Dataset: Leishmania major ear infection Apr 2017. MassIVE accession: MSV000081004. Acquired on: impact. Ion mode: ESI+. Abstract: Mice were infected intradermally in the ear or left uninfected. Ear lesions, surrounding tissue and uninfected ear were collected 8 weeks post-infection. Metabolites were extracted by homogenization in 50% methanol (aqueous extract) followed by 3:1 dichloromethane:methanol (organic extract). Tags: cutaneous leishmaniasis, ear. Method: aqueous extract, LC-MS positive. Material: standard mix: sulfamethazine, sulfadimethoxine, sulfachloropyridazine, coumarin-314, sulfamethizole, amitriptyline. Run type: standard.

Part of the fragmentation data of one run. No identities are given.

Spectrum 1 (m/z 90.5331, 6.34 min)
{77.0244/160  78.9769/170  85.9895/154  86.0273/176  87.0111/399  88.0138/149  88.0313/1000}

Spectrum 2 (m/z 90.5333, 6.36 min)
{74.9451/139  74.9823/100  78.9390/129  79.0272/172  86.0315/172  87.0116/201  88.0309/1000}

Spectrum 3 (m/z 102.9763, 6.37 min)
{77.0246/162  79.0265/74  84.9688/104  85.9754/35  86.0296/193  88.0307/1000  88.1056/52  89.9511/24  93.0603/45  97.0349/947}

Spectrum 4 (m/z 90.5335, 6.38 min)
{79.0250/495  86.0273/440  88.0115/349  88.0284/1000  88.0981/284}

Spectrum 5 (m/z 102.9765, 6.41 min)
{74.9851/55  77.0249/98  79.0244/126  84.9666/50  86.0268/133  87.9712/28  88.0306/602  88.1001/25  89.0287/47  89.1097/27  90.9036/43  97.0349/1000  100.0318/27  102.9769/36}

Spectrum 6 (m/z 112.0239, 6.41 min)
{79.0242/94  83.0702/62  84.0860/42  88.0296/109  89.0090/232  90.9538/48  93.1069/53  93.9541/43  97.0164/879  97.0348/247  97.1151/75  98.0153/563  98.0584/62  99.0130/50  102.9651/62  106.0214/1000  107.0187/888  108.9624/48  109.0179/64  112.0245/53}

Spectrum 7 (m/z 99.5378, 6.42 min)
{74.9452/88  79.0211/167  80.9809/97  86.9977/115  87.9908/137  88.0117/189  88.0325/207  90.9555/612  92.9484/93  93.9619/198  94.0151/207  95.0168/132  96.0154/251  96.9953/97  97.0171/1000  97.0349/643  97.0903/123  98.0136/375}

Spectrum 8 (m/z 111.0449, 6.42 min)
{76.9399/25  79.0257/56  86.9476/23  87.0111/282  88.0114/197  88.0314/71  89.0110/60  90.9509/35  91.9511/30  96.0163/380  97.0165/667  97.1180/26  98.0134/200  99.0103/22  99.9524/68  101.0387/31  102.9625/37  105.0110/32  106.0208/1000  106.0980/24  107.0179/244  108.9648/44}

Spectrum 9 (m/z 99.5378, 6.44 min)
{74.9484/130  74.9802/82  75.9405/178  77.0013/115  79.0235/183  87.0111/553  88.0314/1000  90.9560/640  92.9525/125  96.0134/264  97.0169/923  97.0325/423  98.0131/250}

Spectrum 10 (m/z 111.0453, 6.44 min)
{79.0246/44  86.0255/23  87.0100/213  88.0115/149  88.0301/174  89.0100/84  90.9524/31  96.0158/561  97.0160/822  97.0343/155  97.0956/23  98.0149/71  99.0127/40  102.9645/119  105.0196/73  106.0202/1000  107.0195/97  108.9643/84}

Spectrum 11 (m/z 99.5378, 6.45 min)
{74.9440/74  77.0191/84  79.0299/115  84.9648/84  86.0082/78  86.9970/101  87.0135/196  88.0137/145  88.0296/615  90.9537/132  92.9552/263  94.9492/64  96.0186/209  97.0171/1000  97.0383/166  97.0941/88  98.0156/199}

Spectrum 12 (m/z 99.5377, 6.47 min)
{74.9426/365  79.0075/310  79.0212/186  87.0112/565  88.0112/400  88.0287/83  88.0443/166  90.9545/517  94.9504/352  96.0138/538  96.0649/110  96.9701/186  97.0181/1000  97.0368/441  97.1291/90  98.0168/255}

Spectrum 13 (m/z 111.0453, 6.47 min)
{74.9459/26  79.0260/31  85.0074/36  87.0114/342  87.1162/40  88.0128/109  88.0311/124  88.9981/24  90.9540/79  96.0172/457  97.0154/858  97.0720/48  98.0143/87  99.9547/75  102.9642/28  103.0205/36  105.0176/77  106.0203/1000  106.9659/45  107.0193/184  108.9629/69  109.0256/29}

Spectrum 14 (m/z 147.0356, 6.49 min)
{79.0067/93  84.9669/1000  85.9673/96  90.9516/70  97.0130/218  98.9901/96  99.0099/353  100.1135/99  100.9492/106  101.0093/109  102.9779/311  107.0107/109  120.9816/96  121.0466/128  123.9676/199  123.9985/80  124.0215/365  133.9878/93  138.9946/157  141.0230/87  142.0324/336  144.0002/67}

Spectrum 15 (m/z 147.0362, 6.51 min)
{79.0017/218  79.0283/85  81.0017/192  84.9683/483  85.9727/98  88.9587/154  97.0135/539  99.0119/410  102.9783/423  106.9698/115  108.9698/132  113.0329/154  118.9709/179  119.0002/103  120.9817/132  122.9719/120  123.0287/179  123.9675/991  124.0202/1000  125.9896/111  142.0280/256  143.0335/124}

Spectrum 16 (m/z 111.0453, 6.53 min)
{76.0027/29  79.0242/88  80.0027/31  87.0116/720  88.0111/65  88.0303/189  89.0096/53  90.9558/146  93.9123/29  96.0161/524  96.1205/30  97.0168/1000  98.0134/138  99.0330/24  99.9545/25  102.9614/22  105.0201/124  105.9914/28  106.0217/843  107.0164/115  108.0183/30  108.9659/102}

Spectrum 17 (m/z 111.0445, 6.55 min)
{79.0263/29  86.0275/37  87.0113/450  88.0120/128  88.0297/116  88.9584/23  90.9547/69  95.0303/20  96.0162/1000  97.0164/517  97.0356/183  98.0143/141  99.0174/23  99.9544/63  102.9617/41  105.0211/170  106.0207/731  107.0180/147  108.0161/34  108.9635/142}

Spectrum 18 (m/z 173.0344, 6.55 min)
{80.9993/123  85.9715/102  87.9822/81  88.9598/113  89.9450/92  92.9535/92  97.0135/570  99.0102/331  107.9559/102  117.0254/99  119.9507/92  122.0250/1000  127.0039/239  130.0724/85  131.9350/148  132.0144/130  135.0106/99  141.9558/85  145.0134/236  150.0191/584  155.9808/127  168.0379/113}

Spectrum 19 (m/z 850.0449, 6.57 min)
{79.0620/93  84.0883/237  86.1033/215  106.9735/96  120.0872/137  182.9720/84  236.9647/77  241.9589/87  243.9411/89  245.9406/294  246.9276/98  256.9555/75  317.9388/75  421.1354/80  632.3505/84  669.1468/75  675.9703/169  693.9901/112  807.9982/1000  808.9727/101  809.0240/173  810.0151/78}

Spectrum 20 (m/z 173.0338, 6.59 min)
{84.9429/105  84.9660/318  88.0213/151  97.0133/337  97.9780/132  99.0103/601  102.9784/171  104.0145/310  107.9597/329  117.0195/252  118.9858/97  121.0293/112  122.0242/1000  129.9806/105  132.0067/140  134.9931/124  146.0442/112  148.9818/147  150.0190/450  152.1078/116  156.9580/101  157.9276/155}

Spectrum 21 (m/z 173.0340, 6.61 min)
{78.9281/65  81.0000/140  83.0036/59  84.9667/180  88.0210/121  90.9106/94  97.0134/500  99.0098/185  102.9769/78  104.0142/65  107.9386/91  108.9917/75  110.9176/70  122.0248/1000  123.0268/91  125.9667/65  132.0077/126  139.9695/62  141.0410/65  145.0156/89  148.9830/78  150.0191/438}

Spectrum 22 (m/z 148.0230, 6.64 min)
{79.0054/407  80.0687/94  80.9991/131  86.0205/82  86.9641/106  88.0186/82  95.0553/76  96.9493/82  97.0147/1000  99.0099/456  102.9731/73  106.0678/70  119.0162/103  120.0287/155  122.9731/85  123.9687/389  124.0202/340  130.0144/94  131.9851/97  142.0292/313  142.9952/122  148.0206/173}

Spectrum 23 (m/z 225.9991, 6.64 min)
{90.9500/168  115.1375/140  116.9796/491  118.9484/178  130.0712/140  136.9602/206  142.9616/164  143.9617/150  148.9631/159  154.9464/234  156.9785/215  158.9940/182  159.9794/182  174.9879/920  179.9698/192  181.9512/323  184.9747/1000  187.9559/280  189.9563/173  194.9944/220  201.9500/135  203.9379/187}

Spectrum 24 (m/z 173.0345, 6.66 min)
{79.0053/203  81.0018/303  84.9664/223  88.9999/116  89.9482/147  97.0139/426  99.0097/777  99.9411/96  101.0169/124  104.0132/243  108.9202/207  114.9497/108  120.0265/127  122.0249/1000  127.0080/271  131.0148/100  132.0078/446  140.9446/151  145.0140/219  148.9852/183  150.0195/777  167.9541/112}

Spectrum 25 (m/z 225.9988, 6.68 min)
{84.9690/158  93.9606/133  105.9433/118  114.9741/122  116.9738/115  117.9904/244  118.9482/258  136.9569/143  150.9768/122  153.9630/129  156.9799/176  161.9646/115  163.9680/122  169.9546/111  174.9907/1000  181.9531/154  184.9730/602  185.9781/115  196.9959/136  200.9523/183  208.9858/136  209.9530/118}

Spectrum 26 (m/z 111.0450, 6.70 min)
{78.0070/61  84.0098/38  86.9707/42  87.0119/707  88.0098/156  88.0301/32  88.9632/48  89.0064/41  90.9544/202  92.9060/33  92.9534/65  96.0156/1000  97.0163/510  98.0121/196  99.0079/47  99.9539/223  104.0268/53  105.0213/319  106.0205/731  107.0171/47  107.0298/45  108.9644/351}

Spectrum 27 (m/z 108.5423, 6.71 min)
{77.9630/79  84.0108/153  86.0154/314  87.0110/215  88.9575/51  89.9600/57  90.9546/145  92.8569/145  93.0159/88  93.0263/99  95.0195/229  96.0165/1000  97.9999/59  99.9557/142  104.0250/79  105.0204/221}

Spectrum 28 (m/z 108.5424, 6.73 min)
{85.9509/73  85.9912/86  86.0143/111  86.9914/222  87.0115/1000  88.0856/89  88.9578/152  89.9553/76  90.0871/67  90.9551/152  95.0181/190  96.0166/994  97.0173/327  98.0135/114  99.9574/121  100.9483/76  104.0034/279  105.0229/168  106.0235/76  106.9735/190}

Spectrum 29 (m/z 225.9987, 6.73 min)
{113.9701/137  115.9868/146  122.9760/71  129.9421/84  141.9593/66  151.9656/126  158.9966/66  166.0618/69  174.9893/1000  179.9846/66  181.9532/75  184.9724/336  185.9746/137  188.9787/80  191.8877/69  192.9942/91  200.2002/86  202.9857/181  204.9670/62  207.0877/80  210.9275/64  215.0731/69}

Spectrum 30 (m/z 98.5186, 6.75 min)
{74.9437/115  74.9842/93  75.0029/208  79.0260/195  84.0138/203  87.0122/863  88.0100/460  88.0302/562  88.9580/106  90.9543/672  93.0104/142  94.0165/150  94.9950/142  95.0180/221  96.0147/1000  97.0164/301}

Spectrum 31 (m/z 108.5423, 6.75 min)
{84.0098/100  86.0151/310  87.0113/1000  93.0161/50  95.0191/444  96.0001/146  96.0146/578  97.9553/92  98.0110/134  105.0193/142  106.0233/293}

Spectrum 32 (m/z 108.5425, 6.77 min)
{79.0073/50  84.0120/81  86.0125/129  86.9103/21  87.0107/326  87.0480/50  87.0644/35  90.9115/35  90.9566/31  93.0159/51  95.0147/28  96.0163/1000  96.1326/23  104.0155/75  105.0198/153  105.9592/23  106.0056/91  106.0231/94}

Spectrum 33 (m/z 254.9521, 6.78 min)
{84.9654/406  90.9532/168  92.9679/114  130.9264/117  158.9317/157  166.9625/125  169.9356/428  170.9380/125  175.9987/121  185.9333/125  186.9390/289  201.9249/132  203.9404/1000  204.9482/454  216.9366/198  219.9340/179  224.8956/117  234.9536/674  235.9520/260  239.9360/154  249.9449/135  252.9674/439}

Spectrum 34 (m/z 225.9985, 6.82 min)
{84.9683/156  90.9525/218  93.0460/84  97.9783/84  113.9691/99  114.9740/124  122.9797/97  130.0761/99  131.9810/102  132.9838/144  136.9602/119  154.9689/117  156.9762/166  158.9932/149  163.9462/129  174.9890/1000  176.9920/94  178.9520/92  184.9740/680  192.9164/119  202.9829/102  203.9427/268}

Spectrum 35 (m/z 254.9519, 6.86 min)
{84.9662/234  114.0390/109  121.0727/144  125.9692/103  150.9631/147  151.1006/122  169.9346/413  183.9145/191  184.8087/109  184.9725/134  186.9381/181  201.9256/294  203.9418/525  204.9500/1000  205.9539/203  213.9246/569  216.9399/125  217.9415/106  219.9394/112  233.9387/125  234.9567/587  252.9627/303}

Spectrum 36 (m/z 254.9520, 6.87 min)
{84.9674/164  152.9936/137  154.9487/141  165.9071/156  169.9381/414  174.9887/332  177.9264/137  183.9141/320  185.9286/160  186.9378/770  195.9191/141  198.9358/145  201.9251/473  203.9407/1000  204.9469/504  213.9259/527  219.9386/156  231.9336/137  234.9543/641  236.9522/141  249.9569/133  252.9569/969}

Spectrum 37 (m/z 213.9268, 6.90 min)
{82.0371/59  84.9666/1000  95.0205/47  102.9776/325  108.0869/68  120.9929/86  125.0057/74  125.9895/86  138.9968/176  164.9633/49  168.9290/131  169.9341/49  174.9097/78  174.9891/55  183.0175/70  195.9385/47  197.9408/49  203.9365/172  204.9494/213  205.9654/82  206.9302/78  207.9478/55}

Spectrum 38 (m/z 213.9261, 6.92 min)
{81.0742/45  84.9667/1000  90.9606/47  102.9754/185  118.9460/43  120.9868/61  123.0894/73  125.9881/48  138.9930/54  142.9901/48  149.9738/54  164.9529/61  167.9131/47  169.9395/47  179.9302/57  186.9387/82  197.9389/45  201.9225/45  203.9406/147  204.9460/82  206.9481/93  207.9505/47}

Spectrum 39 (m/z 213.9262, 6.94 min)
{80.0287/43  84.9671/1000  85.9701/50  92.9075/48  97.0134/45  102.9743/158  120.9844/48  125.9892/45  130.9409/57  149.9415/57  167.9276/94  169.9347/46  183.9153/86  186.9434/65  188.9291/75  189.9585/46  190.9966/55  193.1541/50  203.9461/214  204.9492/87  206.9436/134  209.9431/99}

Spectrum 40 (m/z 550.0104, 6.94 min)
{90.9546/367  95.0165/367  106.9720/179  108.9647/223  115.9670/284  133.9785/1000  135.9740/157  151.9844/214  154.0161/148  212.9204/223  215.0295/166  245.9367/240  246.9224/310  247.9372/332  303.8643/153  343.8738/223  434.4563/175  439.3103/153  449.8091/192  523.8129/197  526.9918/223  527.5002/218}

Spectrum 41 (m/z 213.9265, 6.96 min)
{84.9668/1000  102.9758/279  112.1076/78  120.0581/53  120.9881/88  125.9903/121  128.9685/51  138.9944/64  149.9478/76  157.0414/53  158.9370/51  164.9950/59  165.0786/62  166.9641/55  169.9343/189  186.9373/100  191.1458/51  193.0281/66  195.9183/68  201.9257/96  203.9494/55  204.9463/160}

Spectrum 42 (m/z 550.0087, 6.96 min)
{92.9518/332  95.0179/208  110.9622/187  115.9655/179  131.9789/179  133.9753/1000  135.9769/183  151.9839/179  185.9521/204  203.9676/226  245.9365/157  247.9315/221  265.9417/153  360.4289/285  425.4963/166  451.4871/170  451.5538/213  507.7874/153  526.9910/213  527.4973/183  527.9918/162  545.9512/196}

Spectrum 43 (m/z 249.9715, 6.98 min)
{82.0803/116  84.9662/281  98.9176/119  149.0436/130  166.8950/109  167.0411/98  167.9245/186  174.9917/453  180.9524/130  184.9743/154  185.9318/432  186.9397/189  186.9766/105  200.9488/165  201.9402/119  202.9514/284  203.9399/1000  204.9536/302  205.9370/326  208.9612/126  209.9338/193  226.9583/263}

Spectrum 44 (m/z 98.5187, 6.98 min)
{75.0059/28  82.0699/31  83.0924/32  85.0131/46  86.0131/43  87.0115/1000  88.0107/27  88.0312/49  88.9557/31  90.9534/255  91.0831/43  92.9573/43  95.0174/41  96.0148/765  97.0160/36}

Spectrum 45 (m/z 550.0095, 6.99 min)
{108.9629/119  115.9665/1000  131.9754/152  132.9451/115  133.9757/212  149.9532/130  150.9929/115  151.9835/152  203.0763/115  244.9486/141  247.9403/119  278.9624/119  363.9323/115  433.2855/145  439.7905/123  458.7480/119  464.8406/119  472.7637/130  496.4804/126  526.5050/123  526.9851/134  527.4872/130}

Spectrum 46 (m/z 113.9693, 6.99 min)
{74.9606/23  86.0652/24  90.9544/1000  92.9501/28  93.9644/27  100.9505/117  107.9693/24  108.9647/338  113.9672/44}

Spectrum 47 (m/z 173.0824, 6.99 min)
{79.0040/138  81.0006/142  84.9674/344  88.0238/147  90.9548/156  97.0154/440  99.0094/523  108.9967/220  112.9759/161  119.9605/133  122.0248/1000  123.0292/216  125.9663/298  132.0076/284  133.0125/183  133.9834/183  141.9729/142  150.0213/376  159.0098/197  159.9710/289  160.9622/156  165.0786/133}

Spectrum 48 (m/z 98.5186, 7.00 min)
{76.9412/32  81.0393/30  82.0692/36  86.0141/30  86.0323/24  87.0117/673  87.0424/37  88.0309/30  88.9617/47  89.9547/22  90.0269/35  90.9536/329  93.0141/25  95.0202/31  96.0163/1000  96.1188/33  97.0168/45}

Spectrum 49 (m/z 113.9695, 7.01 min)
{84.9666/84  86.0673/51  89.9702/29  90.0250/48  90.9538/1000  91.9525/49  98.9555/60  98.9833/48  100.9492/241  101.9512/74  108.9385/35  108.9638/916  113.9687/100}

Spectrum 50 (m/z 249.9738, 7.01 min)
{90.9518/123  150.9669/136  167.9256/150  168.9272/295  174.9900/618  184.9668/123  185.9341/441  186.9975/109  188.9546/109  192.9573/109  192.9991/118  194.9541/141  203.9413/1000  204.9467/614  205.9417/336  209.9557/236  215.0930/132  216.9425/150  217.1032/123  226.9529/418  227.9676/150  228.9497/182}

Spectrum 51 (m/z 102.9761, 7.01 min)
{74.9817/42  79.0256/81  86.0285/425  88.0292/705  90.0250/109  97.0347/1000  98.0413/130  102.9768/88}

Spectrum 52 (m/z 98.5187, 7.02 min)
{86.0121/74  86.9141/28  87.0114/1000  88.0311/37  89.9680/41  90.9543/419  93.9984/30  94.0159/44  95.0174/34  96.0165/868  97.0157/62}

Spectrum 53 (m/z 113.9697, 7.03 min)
{86.0678/60  90.0083/25  90.9551/1000  92.9588/56  96.0845/25  100.0318/25  100.9479/147  101.9540/20  108.9639/402}
